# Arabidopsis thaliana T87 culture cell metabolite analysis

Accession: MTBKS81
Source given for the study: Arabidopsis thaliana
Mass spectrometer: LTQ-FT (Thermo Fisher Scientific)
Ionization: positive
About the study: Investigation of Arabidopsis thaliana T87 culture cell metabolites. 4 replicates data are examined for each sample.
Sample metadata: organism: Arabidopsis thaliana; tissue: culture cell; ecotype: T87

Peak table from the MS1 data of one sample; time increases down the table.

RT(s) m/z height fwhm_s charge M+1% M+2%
2513 294.265 2.7e4 9 - - -
2513 207.159 4.7e3 23 - - -
2514 709.479 5.1e3 13 - - -
2514 250.209 5.0e3 45 - - -
2515 703.511 3.7e3 15 - - -
2515 728.525 3.5e3 9 - - -
2518 252.217 9.6e3 9 - - -
2520 325.237 1.9e4 5 - - -
2520 295.267 7.8e3 15 - - -
2520 711.496 4.5e3 16 - - -
2520 505.327 3.6e3 6 - - -
2520 620.437 3.5e3 11 - - -
2521 469.280 9.3e3 8 - - -
2521 571.243 8.4e3 10 - - -
2521 506.264 6.9e3 7 - - -
2521 243.645 4.6e3 8 - - -
2521 254.638 4.2e3 9 - - -
2521 504.330 3.5e3 9 - - -
2522 325.238 2.0e4 7 1 33 -
2523 995.556 5.6e4 8 1 54 20
2523 990.600 2.6e4 8 1 54 -
2523 504.307 2.1e4 11 1 33 -
2523 487.281 1.2e4 11 - - -
2523 252.159 1.1e4 11 - - -
2523 973.573 1.1e4 7 - - -
2523 995.516 7.1e3 6 - - -
2523 497.778 6.8e3 6 - - -
2523 325.233 5.8e3 11 - - -
2523 252.156 5.8e3 12 - - -
2523 243.646 4.1e3 12 - - -
2523 254.633 4.1e3 9 - - -
2524 509.262 1.4e4 11 1 42 -
2524 532.349 1.3e4 9 - - -
2524 252.158 9.2e3 11 - - -
2524 594.280 8.5e3 25 - - -
2524 254.636 7.3e3 11 - - -
2524 252.160 5.7e3 8 - - -
2524 497.772 4.4e3 6 - - -
2524 243.643 3.5e3 11 - - -
2525 266.232 2.1e4 104 - - -
2525 525.247 8.9e3 10 - - -
2525 254.635 3.9e3 11 - - -
2526 1162.644 4.8e3 8 - - -
2529 1161.642 8.0e3 6 - - -
2530 653.375 5.3e4 10 1 36 -
2530 294.266 4.6e3 6 - - -
2530 335.200 4.4e3 8 - - -
2530 671.386 2.4e3 10 - - -
2531 675.357 4.9e4 12 1 40 -
2533 670.383 6.4e3 12 - - -
2533 675.370 3.1e3 5 - - -
2534 491.322 6.7e3 10 - - -
2535 249.206 2.7e4 7 1 17 -
2535 335.201 4.0e3 8 - - -
2535 267.236 2.8e3 26 - - -
2537 252.217 9.2e3 18 - - -
2538 229.141 3.9e3 13 - - -
2540 707.464 5.0e3 26 - - -
2541 295.267 9.3e3 17 - - -
2541 294.267 4.2e3 8 - - -
2541 664.464 2.9e3 7 - - -
2543 249.206 3.0e4 49 - - -
2544 272.191 5.5e3 11 - - -
2544 223.482 2.4e3 13 - - -
2546 612.315 5.7e3 15 - - -
2546 677.374 2.9e3 14 - - -
2547 476.278 7.0e3 7 - - -
2547 577.278 5.1e3 8 - - -
2548 617.271 6.6e3 17 - - -
2549 595.289 1.2e4 12 - - -
2550 250.209 5.0e3 22 - - -
2551 252.217 8.6e3 4 - - -
2553 705.527 4.8e3 27 - - -
2555 295.267 6.7e3 27 - - -
2555 229.141 3.2e3 28 - - -
2558 664.464 3.3e3 7 - - -
2559 730.540 3.6e3 13 - - -
2560 688.500 6.3e3 24 - - -
2562 713.513 3.6e3 15 - - -
2564 704.524 9.5e3 85 - - -
2564 709.480 6.0e3 13 - - -
2564 711.496 5.2e3 35 - - -
2564 223.482 3.1e3 11 - - -
2566 252.217 8.6e3 30 - - -
2566 593.262 2.5e3 9 - - -
2567 271.188 3.4e4 87 - - -
2567 324.207 3.9e3 11 - - -
2568 267.236 2.8e3 12 - - -
2571 391.285 5.7e3 12 - - -
2572 250.209 3.7e3 8 - - -
2575 249.206 3.0e4 90 - - -
2575 295.267 8.0e3 8 - - -
2576 272.191 5.0e3 12 - - -
2576 763.343 1.7e4 23 - - -
2576 685.482 1.5e4 59 - - -
2577 359.171 1.8e4 12 - - -
2578 226.465 1.8e4 12 - - -
2578 701.400 1.0e4 17 - - -
2578 679.316 7.0e3 15 - - -
2578 679.492 6.3e3 6 - - -
2579 350.686 5.1e4 15 2 32 -
2579 701.387 3.3e4 17 - - -
2579 1045.542 2.5e4 11 - - -
2579 697.433 1.9e4 15 - - -
2579 689.865 1.5e4 6 1 41 -
2579 593.277 1.2e4 7 - - -
2579 687.890 1.2e4 10 - - -
2579 458.601 7.9e3 8 - - -
2579 459.914 7.7e3 10 - - -
2579 679.323 5.9e3 5 - - -
2579 696.480 5.8e3 5 - - -
2580 1379.675 3.7e4 11 - - -
2580 687.903 3.2e4 10 - - -
2580 339.691 3.1e4 14 2 39 -
2580 702.356 2.7e4 15 - - -
2580 500.331 2.3e4 9 - - -
2580 226.464 1.7e4 11 3 35 -
2580 689.892 1.7e4 13 2 70 -
2580 340.200 1.6e4 14 - - -
2580 696.445 1.4e4 14 - - -
2580 232.141 1.3e4 10 - - -
2580 688.405 1.2e4 12 - - -
2580 232.140 1.2e4 18 - - -
2580 696.373 8.6e3 12 - - -
2580 499.334 7.2e3 7 - - -
2581 1377.758 4.3e4 8 1 30 -
2581 348.212 3.0e4 15 - - -
2581 348.203 3.0e4 15 2 34 -
2581 661.362 2.8e4 11 - - -
2581 1379.813 2.8e4 11 1 78 -
2581 841.444 2.3e4 7 - - -
2581 330.690 1.9e4 13 - - -
2581 232.138 1.6e4 13 3 31 -
2581 718.351 1.5e4 19 - - -
2581 1395.736 1.5e4 11 1 99 -
2581 499.317 1.2e4 11 - - -
2581 678.900 1.2e4 8 - - -
2581 517.346 1.1e4 8 - - -
2581 266.234 9.1e3 8 - - -
2581 1379.865 7.0e3 6 - - -
2582 724.449 5.6e4 13 1 43 -
2582 1037.556 5.2e4 11 1 91 -
2582 689.879 4.3e4 11 2 79 -
2582 678.888 2.7e4 10 1 33 -
2582 706.350 2.2e4 12 2 76 -
2582 687.389 1.4e4 12 - - -
2582 732.303 1.4e4 18 - - -
2582 690.358 8.6e3 4 2 71 -
2582 330.685 8.0e3 11 - - -
2582 458.277 5.9e3 6 - - -
2583 698.866 5.3e4 12 2 57 -
2583 687.401 4.6e4 11 - - -
2583 348.205 3.4e4 15 2 35 -
2583 1385.242 2.5e4 5 - - -
2583 1046.044 1.9e4 11 1 72 -
2583 702.389 1.9e4 14 - - -
2583 226.462 1.8e4 13 3 33 -
2583 687.414 1.7e4 9 2 65 -
2583 232.137 1.5e4 11 3 34 -
2583 1339.688 1.3e4 6 - - -
2583 459.919 1.2e4 12 - - -
2583 458.270 9.3e3 7 - - -
2583 698.344 8.7e3 17 2 84 -
2583 232.473 8.5e3 13 - - -
2583 330.688 8.3e3 12 - - -
2583 678.875 8.0e3 9 - - -
2583 233.788 7.9e3 9 - - -
2583 226.798 7.1e3 5 - - -
2584 339.698 4.6e4 13 - - -
2584 339.692 4.0e4 14 2 33 -
2584 1380.678 3.0e4 12 1 45 -
2584 518.342 2.6e4 13 - - -
2584 350.683 2.1e4 17 2 41 -
2584 226.466 2.1e4 8 3 46 -
2584 350.690 2.1e4 10 - - -
2584 350.681 1.9e4 18 2 46 -
2584 355.280 1.6e4 7 - - -
2584 517.327 1.4e4 10 - - -
2584 330.693 1.1e4 8 - - -
2584 662.365 1.1e4 13 - - -
2584 233.791 1.1e4 10 - - -
2584 1003.495 9.4e3 6 - - -
2584 458.266 9.2e3 9 - - -
2584 1380.865 7.3e3 6 - - -
2585 717.347 3.7e4 17 - - -
2585 661.393 1.9e4 10 - - -
2585 689.865 1.1e4 7 2 82 -
2585 697.448 8.8e3 16 - - -
2585 226.461 7.9e3 12 - - -
2585 459.924 4.4e3 6 - - -
2586 359.173 2.4e4 5 - - -
2586 232.142 1.7e4 15 - - -
2586 1046.545 1.6e4 8 - - -
2586 348.713 1.4e4 12 - - -
2586 233.790 1.3e4 14 - - -
2586 233.792 1.1e4 17 - - -
2586 258.669 8.6e3 8 - - -
2586 724.427 7.3e3 10 - - -
2587 351.192 8.1e3 17 - - -
2589 769.361 9.6e3 8 - - -
